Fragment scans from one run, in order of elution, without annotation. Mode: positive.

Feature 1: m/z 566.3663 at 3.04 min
mass/charge,Intensity
87.044,28
89.060,234
133.086,274
177.112,134
221.137,41
265.163,41
309.192,27
547.332,670
548.336,176
549.338,48
564.359,1000
566.364,64

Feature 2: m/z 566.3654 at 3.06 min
mass/charge,Intensity
87.044,28
89.060,322
133.086,364
134.089,22
177.112,152
221.139,44
265.164,26
293.145,21
353.217,20
547.333,689
548.336,161
549.342,36
564.360,1000
566.365,61

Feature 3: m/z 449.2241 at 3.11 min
mass/charge,Intensity
89.059,496
90.062,292
133.090,381
177.115,301
179.052,310
290.976,274
307.109,257
308.140,274
308.996,354
330.142,319
374.695,336
415.147,336
426.081,248
447.225,1000

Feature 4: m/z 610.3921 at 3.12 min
mass/charge,Intensity
87.044,25
89.060,228
133.086,246
177.112,111
221.138,37
309.191,22
591.360,458
592.362,137
593.366,34
608.386,1000
610.392,77

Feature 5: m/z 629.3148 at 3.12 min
mass/charge,Intensity
187.114,9
249.055,8
325.054,12
451.203,9
495.242,9
525.281,31
534.341,9
583.295,28
584.550,12
593.380,8
614.980,8
627.239,20
627.321,357
629.315,1000

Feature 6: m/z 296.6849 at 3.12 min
mass/charge,Intensity
80.056,137
87.043,64
89.060,1000
90.064,63
102.068,296
111.072,45
124.081,188
131.068,70
133.086,836
134.088,65
146.094,72
155.099,220
177.111,300
221.140,56

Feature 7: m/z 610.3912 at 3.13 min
mass/charge,Intensity
89.060,203
133.086,225
177.112,102
221.138,33
265.165,22
591.359,443
592.362,133
593.366,37
608.386,1000
610.391,65

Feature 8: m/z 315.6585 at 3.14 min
mass/charge,Intensity
145.016,118
161.068,67
163.027,67
183.076,58
189.041,141
207.054,169
218.098,74
233.070,109
251.082,131
262.123,85
271.129,69
277.097,159
293.146,161
315.659,1000

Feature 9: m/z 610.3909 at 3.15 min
mass/charge,Intensity
87.044,23
89.060,268
133.086,287
134.089,25
177.112,105
221.139,25
353.216,21
591.359,464
592.362,129
593.365,34
608.385,1000
610.389,68

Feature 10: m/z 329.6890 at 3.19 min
mass/charge,Intensity
89.060,1000
90.062,45
107.068,54
133.086,625
144.077,561
166.090,461
173.075,47
175.096,80
177.112,212
188.103,278
210.116,91
221.137,93
232.129,68
265.161,51

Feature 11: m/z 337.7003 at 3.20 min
mass/charge,Intensity
89.060,1000
133.085,497
144.077,663
166.090,816
177.113,232
188.100,406
207.054,478
210.117,349
218.099,210
232.126,271
233.068,204
240.115,217
277.095,329
315.158,412

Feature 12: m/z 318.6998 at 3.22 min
mass/charge,Intensity
80.056,172
87.045,49
89.060,1000
102.067,358
111.074,38
124.081,141
133.087,826
146.092,101
155.099,169
156.110,47
177.113,277
178.114,32
199.132,45
221.139,50

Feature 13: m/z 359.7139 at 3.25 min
mass/charge,Intensity
89.060,1000
133.086,845
144.076,616
166.090,850
177.111,651
188.104,650
189.044,119
210.117,326
221.135,133
232.129,253
233.070,140
277.094,118
337.168,233
351.203,527

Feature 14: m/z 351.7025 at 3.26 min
mass/charge,Intensity
89.060,1000
90.065,49
133.086,455
144.077,684
166.090,629
175.097,44
177.111,188
178.116,45
188.103,341
210.114,98
221.137,148
232.129,91
254.141,54
283.179,76

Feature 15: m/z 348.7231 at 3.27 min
mass/charge,Intensity
80.055,118
89.059,1000
102.067,92
124.080,81
133.086,880
144.078,199
146.094,92
155.100,120
166.090,193
177.111,463
188.104,80
199.124,144
221.139,144
340.212,99

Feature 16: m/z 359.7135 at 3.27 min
mass/charge,Intensity
89.060,1000
133.085,940
144.077,422
166.089,587
177.112,286
188.103,424
207.055,190
210.115,500
221.138,167
232.129,227
233.070,178
240.112,145
351.204,368
351.701,174

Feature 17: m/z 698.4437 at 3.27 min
mass/charge,Intensity
87.044,37
89.059,234
133.086,298
134.088,25
175.096,21
177.112,102
221.139,22
679.412,269
680.418,92
696.438,1000
698.443,100

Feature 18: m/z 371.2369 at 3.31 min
mass/charge,Intensity
80.055,112
89.060,1000
102.069,60
124.082,82
133.086,763
144.077,223
155.100,169
166.090,230
177.112,459
188.103,109
199.125,78
221.140,204
265.162,78
362.224,132

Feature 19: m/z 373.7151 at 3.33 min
mass/charge,Intensity
89.060,1000
90.063,92
133.086,699
134.089,94
144.077,946
166.090,696
177.111,328
188.102,680
199.124,73
210.117,132
221.137,132
232.130,128
254.141,59
373.719,94

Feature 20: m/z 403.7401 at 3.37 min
mass/charge,Intensity
89.060,899
133.085,1000
144.077,457
166.090,714
177.112,399
188.104,754
210.116,498
221.139,181
232.129,369
254.143,152
384.236,308
384.741,178
395.228,607
395.730,347

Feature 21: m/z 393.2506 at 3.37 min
mass/charge,Intensity
89.060,1000
102.068,85
133.086,738
144.077,236
155.098,86
166.089,109
177.112,414
188.104,110
199.126,131
210.117,96
221.138,164
243.152,72
384.236,123
391.193,75

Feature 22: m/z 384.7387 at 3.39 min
mass/charge,Intensity
80.056,138
87.043,39
89.060,1000
102.068,166
124.082,208
131.072,46
133.086,999
146.093,173
155.099,207
177.111,479
178.116,37
221.135,122
239.149,42
243.157,36

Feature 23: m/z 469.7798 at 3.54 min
mass/charge,Intensity
80.055,121
87.045,130
89.060,1000
124.081,116
133.086,840
144.075,123
155.099,269
166.089,116
177.112,598
188.103,222
199.126,184
221.138,154
254.144,161
461.267,170

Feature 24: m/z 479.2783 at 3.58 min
mass/charge,Intensity
80.056,157
89.061,574
103.040,132
124.079,101
133.085,1000
144.074,104
146.094,138
155.098,184
163.096,90
177.112,425
178.117,88
221.144,250
243.152,228
472.282,109

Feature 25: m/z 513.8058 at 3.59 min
mass/charge,Intensity
89.059,944
133.085,1000
144.078,171
166.091,356
177.112,416
188.103,312
210.115,428
221.140,253
232.128,440
254.143,196
276.162,160
494.305,149
505.297,473
505.794,418

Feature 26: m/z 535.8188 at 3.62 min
mass/charge,Intensity
89.060,679
133.085,1000
166.091,271
177.112,561
188.102,233
210.116,348
232.128,276
254.142,248
276.156,196
525.324,235
527.309,917
527.808,445
528.312,160
535.819,547

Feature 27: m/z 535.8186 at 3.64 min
mass/charge,Intensity
89.060,994
133.085,1000
144.075,223
166.089,343
177.112,396
188.104,232
210.115,195
232.126,280
254.139,402
276.154,204
524.832,381
527.306,811
527.812,207
535.817,730

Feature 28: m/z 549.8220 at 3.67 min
mass/charge,Intensity
89.060,786
133.086,1000
134.090,79
144.079,85
166.090,115
177.112,380
188.103,174
199.126,139
210.118,73
221.140,382
232.128,215
276.157,87
309.189,118
549.824,77

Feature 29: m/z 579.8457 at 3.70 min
mass/charge,Intensity
89.059,721
133.085,705
144.078,159
166.093,204
177.111,276
188.102,187
210.115,163
221.139,212
254.145,145
568.854,234
571.334,486
571.835,303
577.872,171
579.845,1000

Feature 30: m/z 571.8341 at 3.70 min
mass/charge,Intensity
89.060,842
124.079,102
133.085,1000
144.077,194
166.089,332
177.112,729
188.101,213
199.123,148
210.118,154
221.140,316
232.128,217
243.150,179
254.144,112
265.164,100

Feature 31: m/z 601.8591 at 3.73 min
mass/charge,Intensity
89.060,771
133.086,784
144.079,151
177.111,360
188.101,219
221.139,201
232.131,197
590.870,224
591.376,242
593.348,508
593.851,361
594.354,181
599.386,158
601.858,1000

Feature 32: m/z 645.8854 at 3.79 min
mass/charge,Intensity
87.046,176
89.060,525
133.085,754
177.113,201
221.138,225
254.141,162
283.172,110
634.900,473
635.396,148
637.377,357
637.875,299
643.408,333
643.917,278
645.883,1000

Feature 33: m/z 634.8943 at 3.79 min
mass/charge,Intensity
89.059,919
124.080,125
133.086,1000
177.112,776
188.103,128
210.120,185
221.140,352
232.129,171
243.151,181
265.167,195
276.157,105
631.857,127
633.337,387
634.899,238

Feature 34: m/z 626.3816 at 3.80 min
mass/charge,Intensity
89.060,362
117.090,73
133.085,603
155.099,162
177.112,318
199.128,187
221.137,247
243.152,134
265.162,172
541.008,65
623.032,1000
624.034,299
624.377,67
626.372,149

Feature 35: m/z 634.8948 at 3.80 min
mass/charge,Intensity
89.060,1000
131.070,133
133.085,667
144.078,185
166.091,219
177.111,532
199.124,115
210.113,106
221.137,265
254.141,124
265.160,106
295.701,109
633.345,409
634.895,271

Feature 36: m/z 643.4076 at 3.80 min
mass/charge,Intensity
89.060,858
102.067,186
133.085,1000
146.093,175
177.112,476
188.105,226
221.133,156
265.164,179
276.160,193
634.898,403
635.396,344
637.385,314
637.883,200
643.406,505

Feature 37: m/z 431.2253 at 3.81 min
mass/charge,Intensity
80.056,55
87.045,35
89.060,151
102.067,78
124.081,83
133.085,212
146.094,52
155.099,107
164.103,17
177.112,129
178.115,26
199.125,30
221.137,32
431.225,1000

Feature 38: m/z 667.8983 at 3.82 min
mass/charge,Intensity
89.059,479
124.081,144
133.085,323
155.101,97
177.111,396
188.105,101
237.073,94
656.913,222
657.391,197
659.386,303
659.892,217
665.422,532
665.922,345
667.897,1000

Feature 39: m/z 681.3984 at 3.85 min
mass/charge,Intensity
87.045,182
89.060,837
124.082,191
133.085,1000
155.099,292
166.088,207
177.113,439
221.137,319
232.126,205
254.146,225
295.687,188
678.923,198
679.424,179
681.397,255

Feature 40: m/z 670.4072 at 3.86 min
mass/charge,Intensity
87.042,221
89.060,548
109.059,218
124.083,326
131.070,265
133.087,1000
155.100,177
177.110,643
199.123,408
221.138,806
243.154,282
353.223,201
667.898,326
668.389,326

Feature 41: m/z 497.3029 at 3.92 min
mass/charge,Intensity
89.059,488
124.079,179
133.086,795
144.078,176
155.097,173
168.108,108
177.112,477
188.102,130
199.125,191
215.127,1000
221.141,213
259.155,116
347.208,127
479.285,410

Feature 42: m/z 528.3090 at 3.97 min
mass/charge,Intensity
80.054,96
89.060,670
102.068,154
124.080,176
133.086,1000
155.101,207
166.088,207
177.112,508
188.105,139
199.127,110
210.117,109
215.127,389
221.137,173
254.138,103

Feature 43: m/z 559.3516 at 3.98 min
mass/charge,Intensity
133.086,75
177.112,62
197.117,59
215.127,1000
216.129,119
259.152,103
303.181,56
347.210,60
523.311,191
524.322,53
541.322,194
542.322,86
557.309,68
559.353,129

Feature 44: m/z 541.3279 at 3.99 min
mass/charge,Intensity
80.055,114
89.060,510
133.087,333
144.077,124
155.100,196
166.090,188
175.096,105
177.114,390
188.104,127
199.124,112
215.129,1000
221.137,188
303.179,118
523.312,261

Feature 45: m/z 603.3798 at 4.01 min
mass/charge,Intensity
89.060,111
125.096,58
133.085,61
177.113,45
197.117,54
215.128,1000
216.131,105
259.152,121
303.182,88
347.211,54
567.340,157
585.347,205
586.346,45
603.377,157

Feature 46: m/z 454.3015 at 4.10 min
mass/charge,Intensity
89.060,190
133.087,137
146.092,212
147.120,118
177.113,311
186.115,113
199.132,1000
200.136,113
203.011,111
227.124,157
331.212,178
419.276,255
451.059,96
454.307,140

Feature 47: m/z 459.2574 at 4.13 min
mass/charge,Intensity
89.059,132
133.084,76
145.967,30
146.093,42
155.105,51
199.131,69
246.266,41
263.191,39
281.114,30
299.050,36
403.089,31
455.202,31
456.306,31
459.254,1000

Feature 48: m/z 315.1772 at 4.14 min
mass/charge,Intensity
95.016,38
107.085,42
146.036,46
173.009,64
177.110,62
185.025,52
207.039,62
213.054,56
214.882,70
259.165,42
277.177,46
310.201,50
313.241,54
315.176,1000

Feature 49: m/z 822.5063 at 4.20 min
mass/charge,Intensity
89.058,128
133.083,116
199.124,53
215.128,819
216.136,80
221.140,88
241.143,50
259.154,160
303.180,60
344.111,57
347.211,60
474.075,50
723.452,74
822.510,1000

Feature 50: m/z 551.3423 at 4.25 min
mass/charge,Intensity
133.087,41
144.081,34
177.113,61
183.049,31
188.107,30
199.133,1000
200.134,111
235.784,35
254.139,30
327.709,34
375.253,35
548.311,125
549.289,61
549.326,49

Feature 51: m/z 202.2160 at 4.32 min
mass/charge,Intensity
115.978,89
116.974,54
145.102,83
167.135,48
184.209,180
185.128,83
191.082,75
197.013,67
202.219,1000

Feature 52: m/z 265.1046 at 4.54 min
mass/charge,Intensity
81.068,67
173.058,67
186.068,59
193.079,104
208.076,48
215.222,134
221.905,67
223.061,43
245.025,56
249.874,88
263.243,80
265.104,1000

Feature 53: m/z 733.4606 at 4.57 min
mass/charge,Intensity
82.074,52
99.077,61
133.085,334
143.106,1000
144.109,146
169.121,57
177.107,82
204.072,57
221.137,55
260.213,71
275.189,82
283.173,64
627.405,60
730.422,71

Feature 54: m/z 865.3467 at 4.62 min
mass/charge,Intensity
123.049,46
175.046,44
221.139,53
243.026,46
282.995,50
430.120,237
471.195,52
520.949,44
814.710,67
861.385,56
861.450,73
862.391,99
863.444,76
865.350,1000

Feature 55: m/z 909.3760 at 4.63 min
mass/charge,Intensity
89.058,90
147.118,57
177.111,66
193.049,66
237.073,88
429.118,65
475.150,63
517.174,53
665.248,54
755.372,51
854.507,77
905.409,63
907.438,107
909.373,1000

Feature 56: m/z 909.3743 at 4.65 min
mass/charge,Intensity
105.068,86
163.086,79
189.163,92
237.067,84
385.085,81
507.199,81
515.145,86
532.649,92
698.299,81
831.433,84
905.424,102
906.442,150
907.475,99
909.373,1000

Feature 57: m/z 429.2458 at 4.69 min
mass/charge,Intensity
81.070,86
134.103,102
159.076,76
171.141,102
173.134,102
197.139,124
219.124,76
235.138,102
275.110,79
357.691,79
371.137,108
427.190,89
427.224,162
429.248,1000

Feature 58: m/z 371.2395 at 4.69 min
mass/charge,Intensity
90.065,53
121.099,62
131.974,62
137.129,53
177.126,99
207.014,62
213.055,49
237.146,146
251.127,53
321.966,58
329.192,88
369.220,166
369.367,76
371.238,1000

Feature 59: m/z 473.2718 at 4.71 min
mass/charge,Intensity
113.958,31
133.091,76
149.099,45
173.133,47
183.096,45
231.055,42
233.045,30
254.308,33
367.990,40
394.282,34
413.158,30
439.162,43
447.169,31
473.272,1000

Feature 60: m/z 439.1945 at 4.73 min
mass/charge,Intensity
97.065,64
117.089,62
165.147,56
173.092,64
225.188,124
285.183,75
323.037,56
377.155,52
379.175,81
381.190,109
405.827,60
414.138,75
437.235,60
439.196,1000

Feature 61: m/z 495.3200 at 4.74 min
mass/charge,Intensity
79.045,75
89.057,106
138.093,80
143.110,98
145.100,78
169.122,1000
205.084,83
292.150,106
294.240,89
302.209,89
341.020,115
434.845,86
447.121,92
455.430,98

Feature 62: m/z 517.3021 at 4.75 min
mass/charge,Intensity
143.084,116
145.104,78
166.088,59
185.120,52
201.131,67
216.989,52
219.136,69
297.113,50
341.180,56
476.145,55
479.584,70
515.237,69
515.277,93
517.296,1000

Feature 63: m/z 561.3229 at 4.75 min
mass/charge,Intensity
89.058,45
121.103,30
133.086,42
139.112,31
169.124,44
177.122,28
221.138,46
254.153,29
259.100,29
393.217,42
397.236,27
447.249,31
491.101,30
561.323,1000

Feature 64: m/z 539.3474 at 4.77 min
mass/charge,Intensity
89.056,137
98.986,109
113.093,103
117.091,125
118.096,100
144.064,103
169.121,1000
175.129,234
225.158,103
233.172,181
236.123,119
240.107,100
421.190,100
439.760,131

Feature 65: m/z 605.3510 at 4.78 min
mass/charge,Intensity
133.085,69
134.088,43
177.111,90
184.142,55
194.119,45
199.127,55
227.139,96
228.149,54
281.803,57
524.042,40
527.252,86
528.253,64
529.246,42
605.352,1000

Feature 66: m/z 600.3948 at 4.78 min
mass/charge,Intensity
83.050,93
89.062,181
131.070,81
169.121,1000
170.122,140
222.144,116
233.073,77
389.221,86
407.206,91
467.229,84
481.260,93
583.379,122
597.293,98
600.392,628

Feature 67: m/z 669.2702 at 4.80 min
mass/charge,Intensity
89.061,168
124.080,151
125.083,113
177.112,282
210.128,175
211.141,113
332.217,113
393.203,141
478.310,113
494.284,113
532.015,144
609.268,357
610.260,158
669.269,1000

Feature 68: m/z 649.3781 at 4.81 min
mass/charge,Intensity
81.074,48
89.060,69
117.092,47
170.119,32
171.106,31
180.130,41
199.055,41
285.832,41
363.709,34
407.199,30
467.255,34
646.435,59
646.875,35
649.378,1000

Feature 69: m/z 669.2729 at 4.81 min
mass/charge,Intensity
133.084,345
157.098,256
169.121,332
183.144,120
185.141,123
199.125,166
228.157,156
351.190,140
500.256,156
551.273,209
634.274,133
651.719,126
667.369,120
669.268,1000

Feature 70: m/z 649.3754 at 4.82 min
mass/charge,Intensity
80.054,62
87.045,92
89.061,143
113.966,72
133.089,125
170.127,62
206.059,74
306.209,88
417.254,74
507.289,85
590.690,68
646.422,94
647.276,86
649.375,1000

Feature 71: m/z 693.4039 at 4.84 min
mass/charge,Intensity
89.058,62
177.112,56
179.046,60
284.855,66
322.192,68
378.197,60
391.174,58
579.324,56
626.862,56
668.802,64
689.404,60
690.449,88
691.375,133
693.403,1000

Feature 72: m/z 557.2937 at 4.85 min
mass/charge,Intensity
81.074,54
89.063,96
109.104,60
117.092,49
133.088,127
183.143,49
199.129,48
202.954,58
435.251,52
487.712,70
523.983,56
554.285,49
555.229,91
557.291,1000

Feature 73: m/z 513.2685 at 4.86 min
mass/charge,Intensity
102.067,65
133.087,56
135.113,67
141.089,53
159.102,58
217.130,55
225.093,53
239.118,56
284.189,56
475.274,56
510.276,90
511.135,108
511.246,86
513.268,1000

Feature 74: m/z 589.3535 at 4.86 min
mass/charge,Intensity
89.061,81
133.085,93
171.116,110
185.131,120
201.165,63
225.196,80
231.183,64
252.188,66
355.257,63
371.811,83
387.725,68
587.252,83
587.324,85
589.356,1000

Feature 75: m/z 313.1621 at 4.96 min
mass/charge,Intensity
95.049,36
165.175,30
171.006,32
181.127,30
194.850,29
209.118,85
237.110,111
253.195,34
255.155,29
268.100,36
293.192,33
311.185,38
311.213,29
313.164,1000

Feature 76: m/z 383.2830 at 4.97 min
mass/charge,Intensity
171.138,1000
172.142,123
365.254,127
366.258,23

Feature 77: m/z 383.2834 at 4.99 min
mass/charge,Intensity
171.138,1000
172.141,141
365.251,104
366.259,20

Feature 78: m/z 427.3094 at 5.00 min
mass/charge,Intensity
89.059,26
133.086,25
171.138,1000
172.142,123
409.279,177
410.283,41
427.307,21

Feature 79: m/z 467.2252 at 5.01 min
mass/charge,Intensity
89.060,47
119.088,21
133.084,22
147.117,64
148.122,28
171.138,1000
172.140,37
287.159,24
407.205,44
409.187,24
453.302,141
467.226,254

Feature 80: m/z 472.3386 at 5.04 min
mass/charge,Intensity
89.059,29
133.086,36
171.138,1000
172.141,111
453.306,176
454.309,44
470.333,102

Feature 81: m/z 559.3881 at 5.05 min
mass/charge,Intensity
89.059,53
133.086,56
171.138,1000
172.141,105
177.111,24
541.359,172
542.362,57
559.387,109

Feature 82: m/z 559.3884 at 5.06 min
mass/charge,Intensity
89.060,46
133.086,53
171.138,1000
172.141,113
177.111,28
541.359,235
542.362,70
559.389,144

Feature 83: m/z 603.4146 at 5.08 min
mass/charge,Intensity
89.060,60
133.085,69
171.138,1000
172.142,104
177.112,32
585.384,225
586.388,70
603.414,242

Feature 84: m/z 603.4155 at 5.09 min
mass/charge,Intensity
89.060,49
133.086,68
171.138,1000
172.141,116
177.112,34
303.215,21
585.385,260
586.389,82
603.415,257

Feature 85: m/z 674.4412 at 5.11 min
mass/charge,Intensity
89.059,64
133.086,79
171.138,1000
172.142,107
177.112,47
221.139,23
303.216,36
674.440,43

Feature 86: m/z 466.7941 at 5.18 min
mass/charge,Intensity
89.060,214
127.112,95
133.085,82
155.103,28
171.138,1000
172.141,53
173.131,41
177.113,53
287.158,39
347.184,31
391.153,65
395.727,29
415.174,30
458.271,61

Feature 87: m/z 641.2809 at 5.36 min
mass/charge,Intensity
133.087,74
199.147,243
259.169,55
323.261,55
325.253,57
327.197,54
331.199,60
521.239,152
579.272,81
580.280,57
581.255,203
582.265,82
639.299,570
641.276,1000

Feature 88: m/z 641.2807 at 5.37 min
mass/charge,Intensity
133.085,85
143.085,75
199.147,205
257.193,104
341.174,77
399.222,73
459.239,82
521.235,130
579.277,200
580.284,84
581.249,139
638.431,75
639.298,1000
641.279,926

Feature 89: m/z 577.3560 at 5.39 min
mass/charge,Intensity
131.086,63
177.109,116
189.090,63
199.126,67
201.163,61
217.145,61
275.204,68
335.212,72
399.131,74
419.223,63
466.532,78
574.430,78
575.372,67
577.352,1000

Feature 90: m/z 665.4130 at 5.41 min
mass/charge,Intensity
89.057,76
91.059,70
166.828,68
191.189,66
323.253,117
335.163,189
340.253,89
355.830,70
357.147,456
620.069,68
661.359,102
662.415,246
663.434,214
665.410,1000

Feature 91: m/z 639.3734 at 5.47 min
mass/charge,Intensity
133.086,278
199.141,325
269.207,254
270.213,209
313.182,392
325.258,286
327.197,606
331.193,728
345.209,1000
521.256,204
579.276,222
581.297,225
636.364,376
637.384,257

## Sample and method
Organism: Homo sapiens
Acquired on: maXis
Study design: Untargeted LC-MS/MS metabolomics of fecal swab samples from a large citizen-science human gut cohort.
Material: feces
Extract: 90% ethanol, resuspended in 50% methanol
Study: AmericanGut3K dataset
